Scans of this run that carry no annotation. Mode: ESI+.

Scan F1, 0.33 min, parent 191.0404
large [above 40% of base peak] | 191.0403
medium [10-40%] | 173.0298
small [below 10%] | 62.9826 / 167.0557

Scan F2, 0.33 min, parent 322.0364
large [above 40% of base peak] | 158.0301
small [below 10%] | 80.9486 / 104.9928 / 240.0326 / 260.8792 / 299.0619

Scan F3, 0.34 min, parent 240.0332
large [above 40% of base peak] | 158.0301
medium [10-40%] | 208.1310
small [below 10%] | 80.9486 / 82.9456 / 83.0199 / 84.0394 / 121.9117 / 132.8290

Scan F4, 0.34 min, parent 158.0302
large [above 40% of base peak] | 158.0300
medium [10-40%] | 51.8647 / 53.6531 / 66.3079 / 73.8120 / 75.7614 / 85.7236 / 143.7515

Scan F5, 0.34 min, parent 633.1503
large [above 40% of base peak] | 104.9927 / 128.9536 / 186.9954 / 244.9540 / 246.9508 / 268.9984
medium [10-40%] | 80.9486 / 82.9456 / 292.9590 / 633.1480
small [below 10%] | 56.9005 / 136.1276 / 162.9504 / 164.9481 / 222.9075 / 268.9167

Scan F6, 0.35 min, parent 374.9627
large [above 40% of base peak] | 128.9536
small [below 10%] | 80.9486 / 82.9456

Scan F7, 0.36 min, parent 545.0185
large [above 40% of base peak] | 128.9539 / 135.0029
medium [10-40%] | 104.9926 / 217.0054 / 299.0099 / 457.9881
small [below 10%] | 81.1149 / 82.8823 / 86.9199

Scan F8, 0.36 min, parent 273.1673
large [above 40% of base peak] | 191.0402 / 273.1671
medium [10-40%] | 191.0768
small [below 10%] | 77.0294 / 96.9223 / 109.0992 / 264.9681

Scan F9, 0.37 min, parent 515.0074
large [above 40% of base peak] | 104.9927 / 186.9953 / 268.9983
medium [10-40%] | 128.9536
small [below 10%] | 292.9593

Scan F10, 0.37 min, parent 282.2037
large [above 40% of base peak] | 250.1777
medium [10-40%] | 282.2034
small [below 10%] | 50.0524 / 69.0138 / 104.9925 / 218.8078 / 232.7732

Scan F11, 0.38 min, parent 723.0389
large [above 40% of base peak] | 128.9534 / 186.9957 / 226.9881 / 268.9973
medium [10-40%] | 62.9827 / 104.9929 / 173.9731 / 357.0247 / 486.8817

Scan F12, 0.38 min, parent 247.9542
large [above 40% of base peak] | 82.9456 / 104.9929
medium [10-40%] | 105.9961 / 225.0429
small [below 10%] | 53.8963

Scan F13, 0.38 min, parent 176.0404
large [above 40% of base peak] | 134.0189
medium [10-40%] | 62.9826 / 86.9937 / 135.0030 / 143.0062 / 176.0409

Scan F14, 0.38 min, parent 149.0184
large [above 40% of base peak] | 62.9826 / 105.0340
small [below 10%] | 73.0097 / 88.1188 / 93.0707 / 121.0288

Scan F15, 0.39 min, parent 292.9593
large [above 40% of base peak] | 128.9536

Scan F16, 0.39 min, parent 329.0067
large [above 40% of base peak] | 104.9927
medium [10-40%] | 128.9537 / 247.0038
small [below 10%] | 62.9825 / 78.9562 / 82.9457 / 98.9846 / 129.1193 / 159.8453 / 164.9206 / 186.9953 / 227.0192

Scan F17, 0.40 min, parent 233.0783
large [above 40% of base peak] | 233.0786
medium [10-40%] | 78.7760 / 155.5263 / 174.9950
small [below 10%] | 57.4236 / 61.7597 / 108.2749 / 118.3376 / 123.6396 / 156.6080

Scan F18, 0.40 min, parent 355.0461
large [above 40% of base peak] | 191.0403 / 191.0768
medium [10-40%] | 91.0580 / 128.9537 / 231.0332 / 285.0081
small [below 10%] | 62.9825 / 74.0443 / 100.9158 / 102.0236 / 122.9386 / 131.0257

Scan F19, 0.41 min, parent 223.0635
large [above 40% of base peak] | 223.0636
medium [10-40%] | 80.9485 / 82.9455 / 207.0315
small [below 10%] | 91.0578 / 104.9927 / 133.9482 / 157.8931 / 191.1056

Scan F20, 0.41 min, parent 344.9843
large [above 40% of base peak] | 104.9927
medium [10-40%] | 62.9826 / 262.9810
small [below 10%] | 128.9536 / 144.9276 / 197.1882 / 213.2191 / 230.1179 / 246.8817 / 314.2097

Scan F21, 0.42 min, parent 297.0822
large [above 40% of base peak] | 283.0300
medium [10-40%] | 62.9826 / 75.9720 / 80.9483 / 92.8870 / 228.7413 / 281.0524

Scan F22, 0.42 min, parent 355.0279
large [above 40% of base peak] | 91.0579 / 128.9535 / 191.0402 / 191.0764
medium [10-40%] | 50.0394 / 84.9394 / 108.0170 / 132.9369 / 285.0097 / 303.0213

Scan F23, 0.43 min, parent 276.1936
large [above 40% of base peak] | 52.8251 / 53.1489 / 54.7362 / 55.9808 / 58.6561 / 68.4737 / 71.9910 / 88.1792 / 91.4545 / 98.4630 / 154.2465 / 276.1928

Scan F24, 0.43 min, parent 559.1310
large [above 40% of base peak] | 62.9825 / 144.9849 / 226.9883 / 559.1319
medium [10-40%] | 104.9929 / 128.9539 / 177.0766 / 186.9949 / 268.9991 / 388.4391
small [below 10%] | 70.9343

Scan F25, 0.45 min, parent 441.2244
large [above 40% of base peak] | 76.0406 / 376.7153 / 441.2236
medium [10-40%] | 54.0463 / 139.0998

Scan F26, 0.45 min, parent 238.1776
large [above 40% of base peak] | 51.9218 / 57.4429 / 59.7130 / 64.7793 / 129.2499 / 133.3808 / 150.4307 / 224.6051

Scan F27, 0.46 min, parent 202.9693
large [above 40% of base peak] | 62.9827 / 119.0192 / 137.0297
medium [10-40%] | 120.9665 / 161.0663 / 179.0767
small [below 10%] | 112.8754

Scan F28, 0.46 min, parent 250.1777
large [above 40% of base peak] | 250.1777
medium [10-40%] | 59.9833 / 78.1004 / 227.0219
small [below 10%] | 147.1489

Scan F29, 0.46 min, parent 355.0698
large [above 40% of base peak] | 91.0581
medium [10-40%] | 73.0476 / 76.8943 / 122.1454 / 191.0414 / 191.0773 / 236.7710 / 275.3296 / 285.0096 / 335.8566 / 355.0671

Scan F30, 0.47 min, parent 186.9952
large [above 40% of base peak] | 104.9927

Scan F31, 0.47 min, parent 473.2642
large [above 40% of base peak] | 59.0613

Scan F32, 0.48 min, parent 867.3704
large [above 40% of base peak] | 453.1672
small [below 10%] | 73.9941 / 292.9596 / 453.2299

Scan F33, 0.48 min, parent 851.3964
large [above 40% of base peak] | 437.1934
small [below 10%] | 99.9637 / 117.9940 / 457.2100 / 699.0567

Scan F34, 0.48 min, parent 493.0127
large [above 40% of base peak] | 104.9927 / 247.0043
medium [10-40%] | 128.9534 / 186.9957
small [below 10%] | 90.1205 / 133.8875 / 181.1196 / 310.2349

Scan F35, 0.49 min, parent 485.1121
large [above 40% of base peak] | 485.1133
medium [10-40%] | 64.2944 / 71.5185 / 84.4139 / 93.4698 / 119.4885 / 158.3049 / 164.1448 / 397.3515

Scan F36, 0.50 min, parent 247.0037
large [above 40% of base peak] | 104.9928
medium [10-40%] | 82.9456
small [below 10%] | 51.0499 / 51.5025 / 55.5656 / 59.4696 / 66.1431 / 76.5033 / 77.4583 / 84.4580 / 86.6416 / 87.4751 / 110.3339 / 143.2289

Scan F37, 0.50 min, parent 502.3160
large [above 40% of base peak] | 88.1128
small [below 10%] | 52.9445 / 60.2763 / 65.1258 / 84.7029 / 153.1948

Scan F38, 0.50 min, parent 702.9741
large [above 40% of base peak] | 128.9537 / 292.9587
medium [10-40%] | 112.9325 / 117.1306 / 134.0909 / 192.2354 / 261.9756 / 387.2604 / 499.8236 / 680.2162

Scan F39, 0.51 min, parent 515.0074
large [above 40% of base peak] | 104.9928 / 186.9954 / 268.9983
small [below 10%] | 77.9718 / 93.0119 / 128.9535 / 181.9434

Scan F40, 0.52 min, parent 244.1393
large [above 40% of base peak] | 119.0192 / 137.0296 / 142.0350 / 161.0659 / 179.0764
medium [10-40%] | 101.0090 / 160.0457
small [below 10%] | 68.9958 / 112.0479 / 124.0252 / 184.0817 / 202.0913 / 203.0531

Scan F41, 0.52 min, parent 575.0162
large [above 40% of base peak] | 104.9928 / 247.0041
medium [10-40%] | 170.0133 / 186.9959 / 476.9872

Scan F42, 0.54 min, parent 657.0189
large [above 40% of base peak] | 104.9929 / 174.8837 / 232.7703 / 247.0041 / 417.7182 / 534.2555

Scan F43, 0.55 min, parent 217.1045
large [above 40% of base peak] | 217.1048
small [below 10%] | 50.2174 / 53.0450 / 79.3251 / 92.6472

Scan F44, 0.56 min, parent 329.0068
large [above 40% of base peak] | 104.9928
medium [10-40%] | 247.0036
small [below 10%] | 64.0351 / 84.9542 / 98.9853 / 128.9531 / 162.9685 / 256.0031

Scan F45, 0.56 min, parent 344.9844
large [above 40% of base peak] | 104.9929
medium [10-40%] | 262.9810
small [below 10%] | 182.9692 / 261.0317

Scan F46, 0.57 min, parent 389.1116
large [above 40% of base peak] | 65.0961 / 104.9926 / 129.1639 / 136.0578 / 171.2100 / 225.0424

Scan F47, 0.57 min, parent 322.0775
large [above 40% of base peak] | 299.0614
medium [10-40%] | 203.2162 / 281.0536
small [below 10%] | 60.8867 / 68.0074

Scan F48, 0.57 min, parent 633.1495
large [above 40% of base peak] | 79.9270 / 159.0014 / 232.9180 / 321.0210

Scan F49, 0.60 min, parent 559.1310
large [above 40% of base peak] | 559.1283
medium [10-40%] | 135.8588 / 161.1299 / 226.9871

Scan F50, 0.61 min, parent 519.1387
large [above 40% of base peak] | 84.9001 / 123.9085 / 198.1052 / 213.1651 / 299.0626

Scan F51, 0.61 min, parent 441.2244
large [above 40% of base peak] | 66.0752 / 101.1407 / 429.2273 / 441.2193

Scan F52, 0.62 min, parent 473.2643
large [above 40% of base peak] | 59.0613

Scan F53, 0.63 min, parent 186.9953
large [above 40% of base peak] | 104.9928
small [below 10%] | 145.0977

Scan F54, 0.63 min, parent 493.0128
large [above 40% of base peak] | 104.9927 / 247.0052
medium [10-40%] | 186.9961 / 226.7501
small [below 10%] | 50.9725 / 66.9343

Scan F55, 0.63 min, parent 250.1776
large [above 40% of base peak] | 220.0611 / 227.0217 / 229.0017 / 250.1772
medium [10-40%] | 98.8883

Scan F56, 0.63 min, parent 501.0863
large [above 40% of base peak] | 84.0495 / 178.1513 / 186.9948 / 229.2007 / 294.7088 / 296.2378

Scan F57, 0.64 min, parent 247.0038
large [above 40% of base peak] | 104.9927
small [below 10%] | 82.9455 / 153.8589 / 175.2070 / 213.8232

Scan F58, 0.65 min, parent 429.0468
large [above 40% of base peak] | 81.8995 / 91.0579 / 248.8491 / 359.0301

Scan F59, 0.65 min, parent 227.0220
large [above 40% of base peak] | 62.9827 / 144.0324
medium [10-40%] | 121.0166 / 139.0268 / 144.9851 / 162.0426 / 163.0633 / 167.0559 / 181.0742
small [below 10%] | 56.0669 / 70.0062 / 152.8646 / 166.0421 / 182.8758 / 200.0359 / 204.9642 / 211.1002

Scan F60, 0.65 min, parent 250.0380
large [above 40% of base peak] | 227.0220 / 227.0412 / 229.0018 / 247.0127
medium [10-40%] | 53.9634 / 80.0162 / 178.1854

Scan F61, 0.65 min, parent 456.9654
large [above 40% of base peak] | 128.9536
medium [10-40%] | 74.5032 / 78.7585 / 105.0117

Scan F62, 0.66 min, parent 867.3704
large [above 40% of base peak] | 76.9796 / 90.9638 / 393.8722 / 628.4219

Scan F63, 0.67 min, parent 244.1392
large [above 40% of base peak] | 119.0192 / 137.0295 / 142.0351 / 161.0659 / 179.0763
medium [10-40%] | 160.0454
small [below 10%] | 59.9840 / 64.9927 / 82.9989 / 101.0091 / 143.0556 / 179.0525 / 184.0816 / 218.1332

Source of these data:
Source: Homo sapiens
Acquired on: Thermo Scientific Q Exactive Orbitrap
Study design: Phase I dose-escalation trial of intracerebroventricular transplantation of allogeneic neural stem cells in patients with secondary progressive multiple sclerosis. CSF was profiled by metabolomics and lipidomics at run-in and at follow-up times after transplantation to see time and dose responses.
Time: 1 month after transplantation
Material: cerebrospinal fluid
Clinical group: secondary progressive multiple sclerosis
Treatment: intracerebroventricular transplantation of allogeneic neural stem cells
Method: lipidomics positive mode
Title: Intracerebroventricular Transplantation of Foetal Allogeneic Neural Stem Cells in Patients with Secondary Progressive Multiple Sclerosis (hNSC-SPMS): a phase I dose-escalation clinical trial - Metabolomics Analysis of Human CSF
